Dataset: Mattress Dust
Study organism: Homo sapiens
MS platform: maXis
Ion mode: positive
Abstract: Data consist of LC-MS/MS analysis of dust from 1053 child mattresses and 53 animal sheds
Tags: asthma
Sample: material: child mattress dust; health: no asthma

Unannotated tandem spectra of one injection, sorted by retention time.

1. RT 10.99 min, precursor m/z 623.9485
[117.0911, 77];[133.0865, 77];[147.1003, 69];[169.1947, 57];[177.1116, 47];[213.1084, 53];[257.2409, 40];[271.2627, 44];[317.1850, 44];[329.3006, 52];[361.2228, 100];[620.9213, 46]

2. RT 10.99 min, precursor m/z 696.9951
[133.0850, 53];[147.1045, 60];[191.1302, 50];[213.1080, 58];[235.1517, 45];[242.1892, 44];[347.1984, 100];[475.2873, 60];[693.4648, 79];[693.9685, 71];[694.1059, 77]

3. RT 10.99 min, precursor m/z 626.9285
[131.1080, 6];[133.0853, 13];[147.1018, 7];[169.1893, 4];[171.1371, 4];[213.1109, 5];[264.1953, 4];[271.1992, 4];[347.2041, 5];[403.2327, 5];[417.2325, 5];[626.9286, 100]

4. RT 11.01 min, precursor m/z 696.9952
[103.0760, 42];[117.0908, 40];[133.0853, 100];[177.1102, 79];[191.1222, 47];[227.1216, 36];[257.2463, 36];[315.2866, 36];[333.1808, 36];[405.2468, 63];[693.4744, 56];[693.9638, 50]

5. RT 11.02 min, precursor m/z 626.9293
[133.0874, 7];[147.1006, 5];[177.1139, 9];[191.1255, 4];[317.1859, 4];[347.2003, 5];[359.2038, 5];[361.2207, 6];[389.2093, 4];[391.2306, 5];[417.2455, 4];[461.2627, 4];[626.9292, 100]

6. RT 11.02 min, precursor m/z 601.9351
[133.0839, 40];[177.1105, 50];[282.2737, 63];[296.3133, 58];[321.3206, 100];[361.2165, 67];[439.3350, 46];[598.4075, 41]

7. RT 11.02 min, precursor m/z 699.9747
[133.0876, 10];[147.1010, 6];[347.1971, 7];[698.1155, 7];[698.4569, 15];[699.9736, 100]

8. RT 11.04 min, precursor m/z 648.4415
[147.1029, 3];[183.2138, 3];[271.1486, 4];[347.2036, 3];[375.2365, 4];[519.3277, 3];[593.3777, 5];[648.4420, 100]

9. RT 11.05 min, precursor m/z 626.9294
[111.1188, 4];[133.0869, 8];[177.1104, 5];[183.2097, 4];[191.1290, 6];[227.2369, 5];[317.1873, 4];[347.2076, 4];[377.2115, 4];[403.2290, 4];[417.2399, 4];[626.9286, 100]

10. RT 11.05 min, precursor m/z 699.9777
[133.0875, 15];[177.1121, 6];[183.2086, 4];[199.0928, 4];[271.2644, 5];[317.1846, 4];[405.2504, 4];[698.1171, 8];[698.4679, 5];[699.9749, 100]

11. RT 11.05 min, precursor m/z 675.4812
[131.1049, 25];[133.0871, 100];[147.1030, 45];[151.0814, 23];[169.1942, 55];[177.1121, 39];[191.1281, 38];[257.2428, 38];[293.2181, 24];[361.2166, 21];[373.2158, 24];[385.2580, 21];[403.2228, 28];[667.4214, 35];[671.9597, 30]

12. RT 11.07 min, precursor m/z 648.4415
[133.0863, 8];[147.1043, 7];[183.2130, 6];[191.1264, 5];[271.2644, 4];[303.1784, 6];[373.2202, 5];[549.3235, 4];[648.4417, 100]
